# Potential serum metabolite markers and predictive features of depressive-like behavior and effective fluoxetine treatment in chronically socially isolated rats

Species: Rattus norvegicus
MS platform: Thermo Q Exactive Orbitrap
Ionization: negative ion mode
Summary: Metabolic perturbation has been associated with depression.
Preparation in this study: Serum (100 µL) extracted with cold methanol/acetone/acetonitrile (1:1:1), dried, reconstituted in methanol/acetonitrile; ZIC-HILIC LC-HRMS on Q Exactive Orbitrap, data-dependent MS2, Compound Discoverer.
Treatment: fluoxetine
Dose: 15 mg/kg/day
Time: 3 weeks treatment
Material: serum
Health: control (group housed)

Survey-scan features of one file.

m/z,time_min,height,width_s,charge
216.895,3.49,2.0e5,16,-
115.005,3.49,1.9e5,16,-
311.168,3.49,1.7e5,16,-
89.048,3.49,1.5e5,19,-
159.067,3.49,1.4e5,19,-
345.155,3.49,1.4e5,19,-
203.057,3.49,1.3e5,16,-
325.184,3.49,1.3e5,16,-
66.010,3.49,1.2e5,144,-
146.062,3.49,1.1e5,16,-
293.176,3.49,1.1e5,16,-
205.072,3.49,9.7e4,26,-
130.931,3.49,9.6e4,16,-
144.925,3.49,8.7e4,82,-
142.052,3.49,8.1e4,10,-
93.010,3.49,8.0e4,26,-
403.197,3.49,7.9e4,33,-
205.036,3.49,7.8e4,16,-
579.390,3.49,7.6e4,19,-
105.021,3.49,7.6e4,16,-
135.030,3.49,7.5e4,23,-
393.065,3.49,5.9e4,16,-
140.036,3.49,5.8e4,10,-
138.032,3.49,5.6e4,29,-
166.015,3.49,4.3e4,26,-
138.021,3.49,4.1e4,16,-
177.041,3.49,4.1e4,23,-
273.007,3.54,4.8e5,16,-
230.997,3.54,4.7e5,13,-
92.035,3.54,4.5e5,19,-
75.009,3.54,4.3e5,16,-
199.073,3.54,4.3e5,13,-
86.000,3.54,4.1e5,32,-
496.273,3.54,4.1e5,13,1
174.018,3.54,3.9e5,16,-
119.032,3.54,3.7e5,16,-
119.033,3.54,3.4e5,19,-
79.957,3.54,3.4e5,13,-
145.052,3.54,3.3e5,16,-
160.062,3.54,3.1e5,16,-
130.052,3.54,2.8e5,13,-
83.026,3.54,2.6e5,16,-
100.935,3.54,2.4e5,23,-
117.057,3.54,2.3e5,16,-
131.036,3.54,2.2e5,16,-
255.992,3.54,1.9e5,16,-
71.014,3.54,1.8e5,16,-
265.147,3.54,1.8e5,16,-
101.025,3.54,1.8e5,16,-
201.023,3.54,1.8e5,13,-
163.062,3.54,1.7e5,13,-
89.003,3.54,1.7e5,23,-
308.077,3.54,1.7e5,13,-
178.052,3.54,1.6e5,16,-
89.020,3.54,1.5e5,19,-
131.073,3.54,1.5e5,19,-
113.026,3.54,1.3e5,16,-
177.077,3.54,1.3e5,19,-
63.993,3.54,1.1e5,19,-
688.938,3.54,1.1e5,13,-
96.010,3.54,1.1e5,39,-
187.098,3.54,9.7e4,19,-
133.016,3.54,9.6e4,23,-
135.972,3.54,9.3e4,19,-
347.171,3.54,9.2e4,16,-
412.117,3.54,9.2e4,16,-
174.078,3.54,9.0e4,19,-
79.955,3.54,9.0e4,23,-
140.987,3.54,8.7e4,19,-
143.036,3.54,8.7e4,16,-
309.174,3.54,8.3e4,16,-
512.268,3.54,8.2e4,23,-
119.071,3.54,8.1e4,19,-
125.930,3.54,7.8e4,19,-
158.083,3.54,7.7e4,19,-
198.023,3.54,7.5e4,23,-
159.031,3.54,7.4e4,16,-
175.062,3.54,7.2e4,16,-
349.150,3.54,6.9e4,10,-
151.041,3.54,6.6e4,19,-
339.199,3.54,6.5e4,19,-
361.151,3.54,6.2e4,19,-
183.050,3.54,6.0e4,16,-
113.001,3.54,5.9e4,16,-
216.999,3.60,4.2e5,16,-
217.002,3.60,3.3e5,13,-
162.057,3.60,3.0e5,16,-
217.018,3.60,2.8e5,16,-
150.057,3.60,2.6e5,13,-
171.983,3.60,2.5e5,13,-
136.893,3.60,1.6e5,16,-
100.005,3.60,1.5e5,13,-
178.881,3.60,1.5e5,23,-
181.073,3.60,1.3e5,10,-
99.010,3.60,1.3e5,19,-
453.177,3.60,1.2e5,13,-
203.003,3.60,9.9e4,29,-
162.983,3.60,9.7e4,19,-
171.978,3.60,8.6e4,16,-
183.005,3.60,8.1e4,16,-
